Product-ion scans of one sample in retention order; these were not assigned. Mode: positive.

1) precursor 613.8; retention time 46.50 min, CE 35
MZ  RA
229.1  19
343.5  13
528.8  11
567.9  13
569.0  24
571.1  43
577.0  27
577.8  71
578.4  36
591.1  100
591.8  38
595.3  43
596.3  41
604.4  44
614.0  20

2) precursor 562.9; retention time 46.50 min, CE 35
MZ  RA
312.9  47
374.3  47
393.6  16
481.9  46
488.1  41
505.9  32
508.3  64
516.1  21
517.2  99
525.8  55
545.2  100

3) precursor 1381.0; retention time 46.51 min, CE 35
MZ  RA
1353.4  100

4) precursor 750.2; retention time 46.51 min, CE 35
MZ  RA
351.5  22
618.2  55
676.8  70
705.3  26
732.1  28
733.4  46
740.8  100

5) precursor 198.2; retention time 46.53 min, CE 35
MZ  RA
68.9  15
71.0  24
78.9  26
80.9  33
83.0  58
85.0  9
88.0  6
93.0  39
95.1  15
96.9  100
97.8  8
100.1  42
107.0  54
109.1  8
110.6  34
114.0  32
121.1  58
124.2  18
125.1  28
128.0  47
135.1  21
139.0  11
156.9  22
163.2  21
170.3  9
180.2  33
181.2  11
197.9  15

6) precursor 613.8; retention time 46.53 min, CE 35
MZ  RA
223.3  6
257.2  9
445.1  6
482.9  20
486.1  45
541.1  27
555.3  37
576.9  15
579.5  9
585.5  7
595.0  48
595.9  100
596.8  21
605.5  46

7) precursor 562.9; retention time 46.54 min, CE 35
MZ  RA
446.3  10
451.1  40
482.1  25
553.9  100

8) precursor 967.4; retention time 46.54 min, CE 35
MZ  RA
930.8  41
948.9  100

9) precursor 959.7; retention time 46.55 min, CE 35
MZ  RA
386.0  17
911.5  21
913.6  42
915.9  100

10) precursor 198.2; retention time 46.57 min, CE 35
MZ  RA
69.0  20
71.8  13
78.8  9
80.8  20
83.0  73
86.2  9
93.0  56
94.7  24
97.0  35
100.0  37
102.1  55
107.0  100
109.2  8
109.9  13
111.0  31
114.0  37
120.9  18
124.3  27
125.0  34
126.1  21
135.3  10
153.1  36
156.3  14
157.0  23
163.1  11
180.3  70
181.2  13
198.0  9

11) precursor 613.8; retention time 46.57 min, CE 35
MZ  RA
271.4  20
311.8  14
357.1  71
358.1  11
439.3  24
501.1  21
542.1  12
548.3  21
553.3  8
565.0  17
572.4  16
577.7  30
594.8  100
596.0  22
597.4  15
608.9  27

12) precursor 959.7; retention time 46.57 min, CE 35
MZ  RA
960.1  100

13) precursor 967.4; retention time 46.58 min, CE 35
MZ  RA
846.9  47
854.2  100
909.0  36
910.8  45

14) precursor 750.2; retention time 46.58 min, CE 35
MZ  RA
713.8  10
726.7  15
731.8  100
732.8  48
749.9  67

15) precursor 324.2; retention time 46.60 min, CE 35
MZ  RA
212.2  3
268.2  100

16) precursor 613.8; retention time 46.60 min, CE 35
MZ  RA
270.6  34
307.8  41
387.8  54
397.1  20
410.1  12
445.4  54
473.2  17
485.5  13
491.8  23
505.3  31
508.3  38
515.4  74
516.4  55
533.8  25
540.3  39
569.9  85
595.4  51
596.3  33
597.3  47
604.7  100

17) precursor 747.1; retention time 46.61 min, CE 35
MZ  RA
460.6  71
668.9  59
704.9  29
719.9  100
729.3  87

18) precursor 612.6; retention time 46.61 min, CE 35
MZ  RA
176.9  32
263.0  63
265.1  58
279.1  54
283.3  28
357.2  100
382.2  22
416.5  79
524.6  23

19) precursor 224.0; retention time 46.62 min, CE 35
MZ  RA
133.1  2
139.9  1
153.0  5
165.2  4
178.0  6
180.2  4
180.9  3
182.0  11
183.0  100
193.0  2
200.8  8
205.0  4
206.5  8
207.1  41
208.8  5

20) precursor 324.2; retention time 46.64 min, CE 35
MZ  RA
212.2  2
268.1  100

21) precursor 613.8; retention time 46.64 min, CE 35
MZ  RA
371.2  29
415.2  59
524.4  29
549.2  22
585.1  42
585.8  37
595.3  76
596.4  39
605.7  100
613.7  69

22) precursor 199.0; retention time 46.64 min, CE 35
MZ  RA
69.1  5
71.8  4
78.7  4
81.1  5
83.0  10
92.9  5
95.1  7
97.1  11
97.9  4
100.0  12
107.0  19
109.1  4
111.0  32
117.1  6
121.1  14
123.0  7
125.0  14
126.0  5
128.1  6
135.0  9
138.9  6
142.0  6
153.0  10
157.9  100
163.1  7
180.3  10
181.2  64
189.7  10

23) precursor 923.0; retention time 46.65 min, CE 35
MZ  RA
284.9  24
510.8  24
621.2  86
790.0  11
797.0  37
853.7  16
861.1  100
865.6  59
895.5  35
913.6  70

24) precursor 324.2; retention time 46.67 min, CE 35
MZ  RA
212.2  3
268.1  100

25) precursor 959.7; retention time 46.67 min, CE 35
MZ  RA
566.1  90
876.9  100

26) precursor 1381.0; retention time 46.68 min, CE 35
MZ  RA
1312.6  100

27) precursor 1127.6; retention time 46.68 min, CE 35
MZ  RA
937.9  100
996.6  22
1058.0  22
1084.7  78

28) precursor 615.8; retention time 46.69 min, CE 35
MZ  RA
220.2  16
329.4  21
423.1  15
473.3  36
499.8  13
531.5  10
557.1  62
578.9  67
597.1  14
598.3  100
607.9  53

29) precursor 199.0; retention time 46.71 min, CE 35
MZ  RA
78.9  9
81.1  19
83.0  6
84.1  14
86.2  10
94.9  16
96.8  24
98.0  7
98.9  10
107.1  25
108.9  10
111.0  6
117.0  7
121.1  8
125.5  13
135.1  4
138.2  16
141.0  4
142.2  11
143.2  4
153.2  20
153.8  9
156.7  12
157.9  100
163.0  20
171.2  6
180.2  14
181.2  15

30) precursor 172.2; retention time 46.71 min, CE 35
MZ  RA
130.9  7
153.9  5
155.0  100

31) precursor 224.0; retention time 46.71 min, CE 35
MZ  RA
103.8  1
150.9  1
179.9  3
182.3  10
183.0  100
192.8  1
193.8  1
196.0  2
200.8  7
204.9  1
207.0  47

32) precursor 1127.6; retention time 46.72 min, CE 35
MZ  RA
344.0  61
477.1  21
741.0  100

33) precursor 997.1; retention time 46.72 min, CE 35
MZ  RA
921.0  67
924.1  100
958.0  16
961.1  26

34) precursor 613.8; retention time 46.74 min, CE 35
MZ  RA
276.4  21
287.1  47
357.1  18
359.2  35
403.4  21
405.9  57
415.4  48
516.1  20
553.1  37
568.3  49
577.0  90
581.5  73
595.2  100

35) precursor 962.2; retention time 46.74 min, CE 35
MZ  RA
600.1  100
622.3  10
943.9  7
945.1  61

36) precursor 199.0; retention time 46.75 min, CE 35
MZ  RA
68.8  9
72.0  10
74.1  9
81.0  6
82.4  6
83.0  35
86.0  8
92.9  26
95.0  12
96.1  7
97.0  31
98.0  9
100.0  11
107.0  13
109.0  17
111.0  22
113.2  8
121.1  34
123.1  10
125.0  18
128.0  6
139.2  14
153.1  7
155.9  9
157.9  91
163.1  39
180.3  10
181.2  100

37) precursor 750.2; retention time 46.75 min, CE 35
MZ  RA
266.9  40
538.3  38
560.7  63
714.4  55
729.5  100
738.3  50

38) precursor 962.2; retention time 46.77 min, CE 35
MZ  RA
881.7  100

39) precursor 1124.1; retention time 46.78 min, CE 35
MZ  RA
767.9  56
809.0  35
1063.0  17
1081.5  31
1092.4  98
1094.5  100
1124.2  46

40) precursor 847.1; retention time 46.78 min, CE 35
MZ  RA
342.2  19
368.9  22
840.3  100
847.0  9

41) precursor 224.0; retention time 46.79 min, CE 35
MZ  RA
179.9  5
182.9  100
193.4  4
200.8  6
207.0  56

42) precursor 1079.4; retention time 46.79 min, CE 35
MZ  RA
694.4  100

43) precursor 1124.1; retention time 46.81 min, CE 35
MZ  RA
794.4  31
860.4  15
924.9  78
1088.1  100
1102.1  83

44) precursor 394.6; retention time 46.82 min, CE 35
MZ  RA
123.1  9
136.7  8
151.0  5
153.0  15
201.2  5
213.1  7
226.2  11
236.8  5
263.3  31
293.1  10
304.2  5
305.1  23
312.6  9
321.5  17
327.0  10
330.8  18
334.4  7
336.2  16
337.6  7
340.7  15
345.9  13
351.9  12
352.9  12
353.6  14
358.1  24
363.3  23
376.2  51
377.2  100

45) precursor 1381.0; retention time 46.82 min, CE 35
MZ  RA
1351.9  100

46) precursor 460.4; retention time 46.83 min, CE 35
MZ  RA
150.1  6
156.9  14
177.2  15
199.3  35
204.7  42
282.2  9
309.1  17
310.5  4
311.3  26
318.1  16
333.2  13
367.8  18
372.1  35
375.2  16
397.4  11
400.6  7
411.4  9
414.3  12
415.3  13
419.4  100
428.5  31
429.6  25
440.9  21
442.4  13
443.0  65
460.3  35

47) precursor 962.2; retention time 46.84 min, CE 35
MZ  RA
852.5  12
908.4  100
936.4  55

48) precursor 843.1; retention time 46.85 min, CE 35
MZ  RA
548.5  16
600.9  100
609.2  52
621.1  26
702.8  23
797.0  44
806.1  16
819.8  56

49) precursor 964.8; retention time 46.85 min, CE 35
MZ  RA
376.4  41
470.4  100
752.2  19
761.1  29

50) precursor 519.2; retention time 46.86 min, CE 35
MZ  RA
146.7  10
190.2  10
269.0  22
272.4  6
281.3  28
282.7  50
301.4  6
349.1  8
353.7  6
371.1  4
442.4  20
456.3  14
460.4  12
473.6  11
478.1  11
481.4  5
491.4  23
492.5  12
500.9  100
501.6  10
503.5  9
510.3  13

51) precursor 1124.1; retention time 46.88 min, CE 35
MZ  RA
409.5  66
434.5  100
716.9  86
782.3  95
1064.0  92

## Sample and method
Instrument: LTQ-FT (Thermo Fisher Scientific)
This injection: blank injection
Dataset: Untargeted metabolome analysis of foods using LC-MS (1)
